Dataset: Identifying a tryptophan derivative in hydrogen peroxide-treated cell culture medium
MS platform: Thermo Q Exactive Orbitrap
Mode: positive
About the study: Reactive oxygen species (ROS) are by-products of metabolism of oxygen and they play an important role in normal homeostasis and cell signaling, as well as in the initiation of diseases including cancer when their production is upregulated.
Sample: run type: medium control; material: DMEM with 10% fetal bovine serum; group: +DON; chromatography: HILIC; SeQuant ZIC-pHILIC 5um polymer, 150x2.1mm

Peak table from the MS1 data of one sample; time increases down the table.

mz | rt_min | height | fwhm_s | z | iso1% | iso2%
183.9816 | 11.48 | 2.4e5 | 17 | - | - | -
578.2249 | 11.48 | 9.1e4 | 7 | - | - | -
108.0843 | 11.48 | 4.6e4 | 11 | - | - | -
140.0817 | 11.48 | 2.3e4 | 21 | - | - | -
86.0605 | 11.50 | 1.4e5 | 17 | - | - | -
215.5709 | 11.50 | 9.8e4 | 12 | - | - | -
281.0564 | 11.50 | 8.3e4 | 17 | - | - | -
297.5812 | 11.50 | 6.8e4 | 10 | - | - | -
87.1003 | 11.50 | 5.8e4 | 17 | - | - | -
218.1531 | 11.50 | 4.9e4 | 15 | - | - | -
128.0704 | 11.50 | 4.3e4 | 12 | - | - | -
183.9207 | 11.50 | 3.6e4 | 8 | - | - | -
743.1430 | 11.50 | 3.5e4 | 7 | - | - | -
103.9556 | 11.50 | 3.1e4 | 24 | - | - | -
101.0713 | 11.50 | 2.7e4 | 26 | - | - | -
203.1134 | 11.53 | 1.2e5 | 14 | - | - | -
87.0445 | 11.53 | 1.2e5 | 9 | - | - | -
261.9731 | 11.53 | 9.4e4 | 23 | - | - | -
203.0463 | 11.53 | 6.2e4 | 11 | - | - | -
375.5642 | 11.53 | 5.0e4 | 17 | - | - | -
505.0816 | 11.53 | 4.9e4 | 19 | - | - | -
304.0720 | 11.53 | 4.4e4 | 11 | - | - | -
84.0643 | 11.53 | 4.4e4 | 36 | - | - | -
162.0757 | 11.53 | 3.8e4 | 10 | - | - | -
91.0295 | 11.53 | 3.7e4 | 43 | - | - | -
315.1574 | 11.53 | 3.0e4 | 11 | - | - | -
118.0863 | 11.55 | 2.6e5 | 14 | - | - | -
228.0364 | 11.55 | 1.2e5 | 17 | - | - | -
274.0677 | 11.55 | 6.2e4 | 9 | - | - | -
190.1068 | 11.55 | 6.0e4 | 47 | - | - | -
93.0452 | 11.55 | 4.1e4 | 7 | - | - | -
183.0189 | 11.55 | 3.5e4 | 16 | - | - | -
160.0966 | 11.55 | 2.8e4 | 14 | - | - | -
167.0915 | 11.55 | 2.1e4 | 8 | - | - | -
180.0441 | 11.57 | 1.3e5 | 195 | - | - | -
262.1286 | 11.57 | 6.6e4 | 8 | - | - | -
147.9835 | 11.57 | 3.8e4 | 10 | - | - | -
165.0700 | 11.57 | 3.0e4 | 22 | - | - | -
81.0453 | 11.57 | 2.7e4 | 47 | - | - | -
277.1788 | 11.57 | 2.6e4 | 262 | - | - | -
92.0469 | 11.60 | 2.8e5 | 23 | - | - | -
136.0514 | 11.60 | 1.7e5 | 9 | - | - | -
315.1289 | 11.60 | 6.9e4 | 8 | - | - | -
344.1021 | 11.60 | 6.2e4 | 9 | - | - | -
77.0280 | 11.60 | 5.8e4 | 9 | - | - | -
534.2531 | 11.60 | 3.7e4 | 11 | - | - | -
120.0477 | 11.60 | 3.4e4 | 7 | - | - | -
182.0214 | 11.60 | 3.3e4 | 9 | - | - | -
466.2271 | 11.60 | 2.8e4 | 21 | - | - | -
227.1131 | 11.62 | 1.4e5 | 12 | - | - | -
165.0487 | 11.62 | 9.8e4 | 22 | - | - | -
137.0547 | 11.62 | 9.2e4 | 11 | - | - | -
135.0480 | 11.62 | 8.5e4 | 11 | - | - | -
121.0447 | 11.62 | 7.3e4 | 11 | - | - | -
366.0838 | 11.62 | 7.0e4 | 11 | - | - | -
91.0499 | 11.62 | 6.9e4 | 9 | - | - | -
183.0195 | 11.62 | 6.1e4 | 8 | - | - | -
214.0984 | 11.62 | 5.9e4 | 33 | - | - | -
335.0627 | 11.62 | 5.6e4 | 15 | - | - | -
135.0417 | 11.62 | 4.6e4 | 11 | - | - | -
221.1852 | 11.62 | 3.0e4 | 40 | - | - | -
342.0237 | 11.62 | 2.9e4 | 8 | - | - | -
357.0073 | 11.62 | 2.9e4 | 5 | - | - | -
183.9825 | 11.64 | 7.5e4 | 11 | - | - | -
443.0920 | 11.64 | 5.7e4 | 15 | - | - | -
423.0736 | 11.64 | 4.3e4 | 11 | - | - | -
399.1281 | 11.66 | 2.1e5 | 13 | - | - | -
76.0278 | 11.66 | 1.3e5 | 12 | - | - | -
161.0369 | 11.66 | 4.7e4 | 8 | - | - | -
184.1062 | 11.66 | 3.6e4 | 7 | - | - | -
119.0582 | 11.69 | 1.7e5 | 5 | - | - | -
355.0102 | 11.69 | 2.9e4 | 9 | - | - | -
320.0357 | 11.69 | 2.8e4 | 9 | - | - | -
595.7213 | 11.69 | 2.6e4 | 8 | - | - | -
129.1386 | 11.69 | 2.6e4 | 22 | - | - | -
367.1631 | 11.69 | 2.5e4 | 11 | - | - | -
445.1636 | 11.69 | 2.3e4 | 25 | - | - | -
295.0357 | 11.69 | 2.3e4 | 8 | - | - | -
180.0614 | 11.71 | 1.2e5 | 14 | - | - | -
117.0661 | 11.71 | 1.2e5 | 14 | - | - | -
421.1100 | 11.71 | 1.1e5 | 12 | - | - | -
173.0204 | 11.71 | 1.1e5 | 12 | - | - | -
198.0521 | 11.71 | 8.7e4 | 14 | - | - | -
175.1074 | 11.71 | 6.6e4 | 12 | - | - | -
427.1499 | 11.71 | 6.0e4 | 11 | - | - | -
254.0183 | 11.71 | 4.0e4 | 10 | - | - | -
431.1180 | 11.71 | 3.7e4 | 9 | - | - | -
294.0395 | 11.71 | 3.7e4 | 11 | - | - | -
199.0427 | 11.71 | 3.5e4 | 8 | - | - | -
230.0442 | 11.71 | 3.3e4 | 7 | - | - | -
116.1185 | 11.71 | 3.1e4 | 19 | - | - | -
453.0997 | 11.71 | 2.8e4 | 8 | - | - | -
154.0164 | 11.71 | 2.6e4 | 12 | - | - | -
408.2335 | 11.71 | 2.3e4 | 10 | - | - | -
327.1397 | 11.71 | 2.3e4 | 21 | - | - | -
120.0033 | 11.71 | 2.1e4 | 10 | - | - | -
301.1263 | 11.73 | 1.2e5 | 12 | - | - | -
101.0349 | 11.73 | 1.0e5 | 13 | - | - | -
260.0261 | 11.73 | 8.6e4 | 11 | - | - | -
195.0021 | 11.73 | 7.6e4 | 11 | - | - | -
77.0369 | 11.73 | 6.3e4 | 11 | - | - | -
449.1318 | 11.73 | 4.0e4 | 7 | - | - | -
214.0667 | 11.73 | 4.0e4 | 10 | - | - | -
280.0912 | 11.73 | 2.6e4 | 21 | - | - | -
125.0760 | 11.73 | 2.5e4 | 25 | - | - | -
359.0513 | 11.73 | 2.5e4 | 5 | - | - | -
219.0970 | 11.73 | 2.2e4 | 10 | - | - | -
329.1479 | 11.75 | 2.6e5 | 11 | 1 | 9 | -
250.0501 | 11.75 | 2.3e5 | 32 | - | - | -
331.1101 | 11.75 | 1.2e5 | 10 | - | - | -
76.0522 | 11.75 | 1.2e5 | 7 | - | - | -
165.1270 | 11.75 | 9.9e4 | 7 | - | - | -
212.1517 | 11.75 | 9.6e4 | 7 | - | - | -
76.0282 | 11.75 | 9.4e4 | 8 | - | - | -
235.0796 | 11.75 | 7.3e4 | 96 | - | - | -
156.1126 | 11.75 | 7.0e4 | 7 | - | - | -
157.0736 | 11.75 | 4.4e4 | 47 | - | - | -
89.0684 | 11.75 | 3.2e4 | 41 | - | - | -
479.2446 | 11.75 | 3.2e4 | 8 | - | - | -
185.0316 | 11.75 | 3.2e4 | 14 | - | - | -
347.0840 | 11.75 | 3.2e4 | 7 | - | - | -
276.1657 | 11.75 | 3.0e4 | 19 | - | - | -
277.1272 | 11.75 | 2.9e4 | 35 | - | - | -
376.1745 | 11.75 | 2.8e4 | 18 | - | - | -
252.1072 | 11.75 | 2.7e4 | 13 | - | - | -
167.0917 | 11.75 | 2.6e4 | 13 | - | - | -
111.0919 | 11.75 | 2.5e4 | 17 | - | - | -
117.0761 | 11.75 | 2.4e4 | 26 | - | - | -
311.0842 | 11.75 | 2.2e4 | 11 | - | - | -
106.0300 | 11.77 | 1.2e5 | 13 | - | - | -
309.1282 | 11.77 | 6.7e4 | 11 | - | - | -
72.0563 | 11.77 | 5.7e4 | 8 | - | - | -
600.2819 | 11.77 | 4.5e4 | 31 | 1 | 28 | -
122.0814 | 11.77 | 3.9e4 | 76 | - | - | -
220.0809 | 11.77 | 3.0e4 | 19 | - | - | -
140.0427 | 11.77 | 2.8e4 | 10 | - | - | -
260.0732 | 11.77 | 2.2e4 | 15 | - | - | -
128.0319 | 11.80 | 8.2e4 | 11 | - | - | -
118.0858 | 11.80 | 6.7e4 | 18 | - | - | -
118.1307 | 11.80 | 6.6e4 | 12 | - | - | -
117.9911 | 11.80 | 5.5e4 | 15 | - | - | -
100.0510 | 11.80 | 5.3e4 | 11 | - | - | -
333.0787 | 11.80 | 3.4e4 | 11 | - | - | -
204.2258 | 11.80 | 2.3e4 | 75 | - | - | -
150.0135 | 11.83 | 2.1e5 | 13 | - | - | -
107.0472 | 11.83 | 1.3e5 | 11 | - | - | -
245.1123 | 11.83 | 1.2e5 | 14 | 1 | 13 | -
212.1499 | 11.83 | 9.7e4 | 18 | - | - | -
86.0647 | 11.83 | 9.3e4 | 10 | - | - | -
226.0491 | 11.83 | 4.3e4 | 14 | - | - | -
328.0521 | 11.83 | 3.6e4 | 13 | - | - | -
158.0807 | 11.83 | 3.4e4 | 35 | - | - | -
187.0692 | 11.83 | 3.4e4 | 37 | - | - | -
145.0134 | 11.83 | 3.3e4 | 56 | - | - | -
253.1392 | 11.83 | 3.2e4 | 11 | - | - | -
233.0612 | 11.83 | 2.9e4 | 9 | - | - | -
286.1516 | 11.83 | 2.6e4 | 21 | - | - | -
102.0716 | 11.83 | 2.5e4 | 26 | - | - | -
290.0648 | 11.83 | 2.2e4 | 6 | - | - | -
271.0204 | 11.83 | 2.1e4 | 9 | - | - | -
153.0769 | 11.85 | 1.3e5 | 14 | - | - | -
608.0879 | 11.85 | 1.0e5 | 14 | 1 | 28 | 27
325.0420 | 11.85 | 9.7e4 | 11 | 1 | 15 | -
154.0206 | 11.85 | 5.8e4 | 13 | - | - | -
255.1458 | 11.85 | 5.6e4 | 15 | - | - | -
216.0138 | 11.85 | 5.6e4 | 11 | - | - | -
109.0540 | 11.85 | 5.3e4 | 11 | - | - | -
210.0980 | 11.85 | 4.7e4 | 11 | - | - | -
210.0716 | 11.85 | 4.6e4 | 10 | - | - | -
204.0860 | 11.85 | 4.5e4 | 15 | - | - | -
250.1291 | 11.85 | 4.5e4 | 13 | - | - | -
276.1181 | 11.85 | 3.5e4 | 21 | - | - | -
420.1001 | 11.85 | 3.3e4 | 10 | - | - | -
347.0241 | 11.85 | 3.1e4 | 13 | - | - | -
611.0981 | 11.85 | 3.1e4 | 13 | - | - | -
114.0665 | 11.85 | 2.9e4 | 25 | - | - | -
97.0289 | 11.85 | 2.8e4 | 8 | - | - | -
109.0603 | 11.85 | 2.8e4 | 10 | - | - | -
131.0469 | 11.85 | 2.8e4 | 25 | - | - | -
169.0454 | 11.85 | 2.6e4 | 11 | - | - | -
281.1349 | 11.85 | 2.4e4 | 9 | - | - | -
255.0429 | 11.85 | 2.2e4 | 11 | - | - | -
337.0396 | 11.87 | 1.5e5 | 13 | - | - | -
234.0242 | 11.87 | 1.4e5 | 11 | - | - | -
625.1142 | 11.87 | 4.1e4 | 11 | - | - | -
504.1787 | 11.87 | 4.0e4 | 10 | - | - | -
312.0012 | 11.87 | 3.9e4 | 9 | - | - | -
359.0214 | 11.87 | 3.9e4 | 9 | - | - | -
248.1596 | 11.87 | 3.7e4 | 11 | - | - | -
332.0841 | 11.87 | 3.7e4 | 9 | - | - | -
395.1080 | 11.87 | 3.1e4 | 8 | - | - | -
205.0813 | 11.87 | 2.9e4 | 11 | - | - | -
225.0150 | 11.87 | 2.9e4 | 13 | - | - | -
105.9905 | 11.87 | 2.8e4 | 13 | - | - | -
198.0842 | 11.89 | 8.3e4 | 12 | - | - | -
165.0499 | 11.89 | 7.8e4 | 22 | - | - | -
290.0193 | 11.89 | 6.3e4 | 11 | - | - | -
156.0416 | 11.89 | 6.1e4 | 30 | - | - | -
185.1136 | 11.89 | 5.9e4 | 11 | - | - | -
113.0712 | 11.89 | 3.5e4 | 31 | - | - | -
